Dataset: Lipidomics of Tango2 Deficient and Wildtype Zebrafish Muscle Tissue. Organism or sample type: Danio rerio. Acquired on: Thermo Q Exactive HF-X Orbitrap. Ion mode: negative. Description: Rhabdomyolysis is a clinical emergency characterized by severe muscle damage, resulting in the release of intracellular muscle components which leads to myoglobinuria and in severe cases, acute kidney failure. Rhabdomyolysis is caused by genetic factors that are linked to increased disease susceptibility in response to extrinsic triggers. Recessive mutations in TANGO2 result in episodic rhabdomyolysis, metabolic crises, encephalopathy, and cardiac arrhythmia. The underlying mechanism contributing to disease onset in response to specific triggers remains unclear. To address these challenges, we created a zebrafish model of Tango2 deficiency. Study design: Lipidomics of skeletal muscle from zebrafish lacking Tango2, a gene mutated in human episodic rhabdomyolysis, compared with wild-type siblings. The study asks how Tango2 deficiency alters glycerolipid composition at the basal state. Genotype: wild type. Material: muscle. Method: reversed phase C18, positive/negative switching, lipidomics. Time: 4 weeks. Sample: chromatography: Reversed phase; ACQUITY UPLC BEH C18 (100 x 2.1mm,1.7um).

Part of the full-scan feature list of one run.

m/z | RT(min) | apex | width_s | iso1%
758.4768 | 6.79 | 1.9e5 | 8 | -
261.8923 | 6.82 | 4.6e5 | 51 | -
409.0097 | 6.82 | 2.1e5 | 7 | -
888.5414 | 6.84 | 3.7e5 | 9 | -
432.1236 | 6.84 | 3.3e5 | 73 | -
861.6110 | 6.84 | 2.7e5 | 17 | -
540.0367 | 6.84 | 1.8e5 | 14 | -
315.0061 | 6.84 | 1.5e5 | 11 | -
794.0736 | 6.87 | 3.2e5 | 76 | -
299.8661 | 6.87 | 3.1e5 | 38 | -
1566.9718 | 6.87 | 3.0e5 | 97 | -
455.0136 | 6.87 | 2.2e5 | 35 | -
929.6002 | 6.89 | 4.6e5 | 24 | -
437.4003 | 6.89 | 2.0e5 | 11 | -
242.9868 | 6.89 | 1.9e5 | 24 | -
725.6428 | 6.89 | 1.9e5 | 7 | -
374.2451 | 6.89 | 1.4e5 | 24 | -
263.8895 | 6.91 | 3.3e5 | 68 | -
862.5308 | 6.91 | 2.8e5 | 6 | -
1466.9761 | 6.91 | 2.1e5 | 16 | -
204.9892 | 6.91 | 2.0e5 | 35 | -
264.9906 | 6.91 | 1.7e5 | 8 | -
864.5331 | 6.94 | 4.7e5 | 6 | -
297.8690 | 6.94 | 3.7e5 | 31 | -
465.2071 | 6.94 | 3.3e5 | 10 | -
523.4739 | 6.94 | 2.7e5 | 19 | -
494.3394 | 6.94 | 2.3e5 | 10 | -
222.8419 | 6.94 | 2.3e5 | 11 | -
240.9898 | 6.94 | 2.1e5 | 7 | -
305.0022 | 6.94 | 2.1e5 | 27 | -
254.9864 | 6.94 | 1.8e5 | 16 | -
397.0098 | 6.94 | 1.4e5 | 7 | -
308.9971 | 6.96 | 1.7e5 | 23 | -
823.0735 | 6.98 | 3.6e5 | 32 | -
301.6888 | 6.98 | 3.5e5 | 41 | -
209.8335 | 6.98 | 2.7e5 | 10 | -
842.5950 | 7.03 | 4.9e5 | 17 | 57
610.2056 | 7.03 | 2.2e5 | 24 | -
385.0091 | 7.03 | 2.1e5 | 21 | -
493.3365 | 7.06 | 8.0e5 | 13 | -
783.5211 | 7.06 | 2.3e5 | 10 | -
461.0029 | 7.08 | 2.5e5 | 47 | -
928.5963 | 7.10 | 6.5e5 | 28 | -
877.4890 | 7.10 | 3.0e5 | 11 | -
978.6104 | 7.10 | 2.4e5 | 21 | -
868.6105 | 7.13 | 6.5e5 | 14 | 52
441.3376 | 7.13 | 3.9e5 | 10 | -
914.6161 | 7.13 | 3.4e5 | 8 | -
535.7937 | 7.13 | 2.8e5 | 23 | -
298.9933 | 7.13 | 1.7e5 | 11 | -
539.0310 | 7.13 | 1.7e5 | 10 | -
1666.9637 | 7.15 | 2.8e5 | 11 | -
436.0279 | 7.15 | 2.1e5 | 18 | -
669.0512 | 7.15 | 1.7e5 | 14 | -
794.5011 | 7.17 | 2.6e5 | 50 | -
844.5161 | 7.20 | 1.2e6 | 10 | 47
784.4948 | 7.20 | 5.0e5 | 8 | 44
323.0120 | 7.24 | 1.9e5 | 17 | -
862.6255 | 7.27 | 8.6e5 | 13 | -
853.4906 | 7.27 | 6.4e5 | 7 | -
387.0247 | 7.27 | 3.0e5 | 205 | -
248.9960 | 7.27 | 2.7e5 | 69 | -
257.8197 | 7.29 | 1.6e6 | 170 | -
255.8227 | 7.29 | 1.4e6 | 174 | -
492.1102 | 7.29 | 1.1e6 | 18 | -
626.2751 | 7.29 | 7.5e5 | 8 | 24
800.5463 | 7.29 | 7.3e5 | 15 | 50
259.8163 | 7.29 | 6.3e5 | 121 | -
496.1034 | 7.29 | 4.3e5 | 25 | -
890.5804 | 7.29 | 3.5e5 | 14 | -
539.7882 | 7.29 | 2.7e5 | 46 | -
249.9782 | 7.29 | 1.4e5 | 14 | -
834.5538 | 7.31 | 1.4e6 | 15 | 40
494.1069 | 7.31 | 9.4e5 | 23 | -
218.9189 | 7.31 | 7.3e5 | 43 | -
454.1355 | 7.31 | 6.7e5 | 14 | -
504.1183 | 7.31 | 5.0e5 | 12 | -
456.1329 | 7.31 | 4.8e5 | 14 | -
863.6181 | 7.31 | 2.9e5 | 10 | -
861.6195 | 7.31 | 2.6e5 | 21 | -
212.8495 | 7.31 | 2.0e5 | 10 | -
821.5915 | 7.34 | 1.0e6 | 12 | 64
409.1375 | 7.34 | 4.8e5 | 11 | -
506.1148 | 7.34 | 4.4e5 | 14 | -
840.5419 | 7.34 | 4.2e5 | 29 | -
539.4693 | 7.34 | 4.2e5 | 15 | -
933.4919 | 7.34 | 3.9e5 | 11 | -
864.5440 | 7.34 | 3.4e5 | 11 | -
916.5972 | 7.34 | 3.3e5 | 8 | -
425.2584 | 7.34 | 2.4e5 | 14 | -
373.0103 | 7.34 | 2.1e5 | 7 | -
332.9975 | 7.34 | 2.0e5 | 11 | -
524.4782 | 7.34 | 1.9e5 | 8 | -
309.1749 | 7.36 | 1.2e6 | 14 | -
860.5686 | 7.36 | 1.2e6 | 15 | 59
442.1113 | 7.36 | 1.1e6 | 11 | 29
339.2004 | 7.36 | 8.8e5 | 12 | 27
297.1531 | 7.36 | 4.4e5 | 11 | -
463.1473 | 7.36 | 4.1e5 | 5 | -
381.2321 | 7.36 | 3.7e5 | 10 | -
411.1350 | 7.36 | 3.2e5 | 11 | -
563.5057 | 7.36 | 2.2e5 | 10 | -
837.5088 | 7.36 | 2.2e5 | 7 | -
374.2452 | 7.36 | 1.9e5 | 25 | -
491.0492 | 7.36 | 1.7e5 | 30 | -
540.0374 | 7.36 | 1.7e5 | 14 | -
325.1851 | 7.38 | 1.5e6 | 12 | 19
423.1568 | 7.38 | 1.4e6 | 8 | -
473.2837 | 7.38 | 1.4e6 | 14 | 36
428.1560 | 7.38 | 1.3e6 | 8 | -
402.1644 | 7.38 | 1.1e6 | 10 | 31
219.8919 | 7.38 | 1.0e6 | 11 | -
661.4406 | 7.38 | 9.1e5 | 10 | -
221.8889 | 7.38 | 9.0e5 | 11 | -
826.5627 | 7.38 | 6.8e5 | 15 | 61
441.2534 | 7.38 | 4.8e5 | 10 | -
590.4483 | 7.38 | 4.8e5 | 8 | -
669.4618 | 7.38 | 4.4e5 | 8 | -
321.2107 | 7.38 | 4.1e5 | 15 | -
712.4607 | 7.38 | 4.0e5 | 8 | -
468.1877 | 7.38 | 4.0e5 | 10 | -
423.3848 | 7.38 | 3.7e5 | 22 | -
235.9262 | 7.38 | 3.3e5 | 31 | -
297.2435 | 7.38 | 2.8e5 | 19 | -
565.4855 | 7.38 | 2.1e5 | 7 | -
539.0321 | 7.38 | 2.1e5 | 16 | -
367.0345 | 7.38 | 2.0e5 | 28 | -
395.0110 | 7.38 | 1.9e5 | 47 | -
203.8318 | 7.38 | 1.7e5 | 14 | -
535.4747 | 7.40 | 1.4e6 | 10 | 26
735.5842 | 7.40 | 1.2e6 | 11 | 58
461.1457 | 7.40 | 1.1e6 | 7 | -
311.1695 | 7.40 | 1.1e6 | 14 | -
353.2012 | 7.40 | 1.0e6 | 12 | -
425.1552 | 7.40 | 9.3e5 | 7 | -
762.6018 | 7.40 | 7.8e5 | 11 | 61
521.4587 | 7.40 | 7.8e5 | 11 | 38
458.1459 | 7.40 | 7.4e5 | 8 | -
397.2274 | 7.40 | 7.0e5 | 12 | -
470.1225 | 7.40 | 6.1e5 | 12 | -
337.2059 | 7.40 | 5.8e5 | 14 | -
470.1989 | 7.40 | 5.3e5 | 5 | -
460.1454 | 7.40 | 5.3e5 | 5 | -
523.4742 | 7.40 | 5.1e5 | 12 | -
479.3573 | 7.40 | 5.0e5 | 12 | -
455.1459 | 7.40 | 5.0e5 | 5 | -
382.1823 | 7.40 | 4.9e5 | 8 | -
537.4904 | 7.40 | 4.6e5 | 10 | -
472.1194 | 7.40 | 4.5e5 | 11 | -
715.6147 | 7.40 | 4.3e5 | 12 | -
810.4892 | 7.40 | 4.3e5 | 11 | -
579.5012 | 7.40 | 3.9e5 | 14 | -
465.3412 | 7.40 | 3.6e5 | 14 | -
474.1930 | 7.40 | 3.4e5 | 10 | -
495.1098 | 7.40 | 3.0e5 | 14 | -
725.6433 | 7.40 | 2.9e5 | 30 | -
742.6347 | 7.40 | 2.7e5 | 8 | -
535.7939 | 7.40 | 2.5e5 | 32 | -
485.2802 | 7.40 | 2.3e5 | 8 | -
428.1372 | 7.40 | 2.3e5 | 10 | -
419.2404 | 7.40 | 2.2e5 | 11 | -
397.3326 | 7.40 | 1.8e5 | 11 | -
363.0066 | 7.40 | 1.4e5 | 14 | -
605.4082 | 7.43 | 5.5e5 | 11 | 47
622.3065 | 7.43 | 3.7e5 | 7 | -
309.2802 | 7.43 | 3.4e5 | 5 | -
493.1127 | 7.43 | 2.9e5 | 23 | -
310.1777 | 7.43 | 2.8e5 | 10 | -
553.4851 | 7.43 | 2.7e5 | 16 | -
697.4926 | 7.43 | 2.7e5 | 33 | -
420.9905 | 7.43 | 2.5e5 | 78 | -
334.9934 | 7.43 | 1.7e5 | 8 | -
765.4745 | 7.45 | 4.8e5 | 11 | -
756.4631 | 7.45 | 4.5e5 | 12 | -
620.3088 | 7.45 | 4.2e5 | 10 | -
481.2028 | 7.45 | 3.9e5 | 15 | -
301.6720 | 7.45 | 2.5e5 | 12 | -
201.8020 | 7.47 | 1.1e6 | 26 | -
862.6081 | 7.47 | 9.3e5 | 8 | -
863.5070 | 7.47 | 7.9e5 | 11 | -
283.0004 | 7.47 | 2.9e5 | 14 | -
501.0158 | 7.47 | 2.6e5 | 66 | -
305.0025 | 7.47 | 2.3e5 | 35 | -
244.9845 | 7.47 | 1.8e5 | 10 | -
459.3274 | 7.52 | 1.8e5 | 10 | -
368.9978 | 7.52 | 1.4e5 | 11 | -
281.0023 | 7.52 | 1.3e5 | 14 | -
904.5943 | 7.56 | 5.9e5 | 14 | 48
903.5068 | 7.56 | 4.7e5 | 15 | 55
321.8141 | 7.56 | 3.1e5 | 17 | -
812.5186 | 7.56 | 3.1e5 | 9 | -
1075.0770 | 7.56 | 2.6e5 | 15 | -
332.9969 | 7.56 | 2.2e5 | 10 | -
322.9935 | 7.56 | 2.1e5 | 33 | -
385.0097 | 7.59 | 2.4e5 | 59 | -
226.9711 | 7.59 | 2.1e5 | 29 | -
225.7984 | 7.59 | 2.1e5 | 19 | -
367.0346 | 7.59 | 2.0e5 | 17 | -
863.5923 | 7.61 | 3.7e5 | 6 | -
263.8895 | 7.61 | 3.5e5 | 22 | -
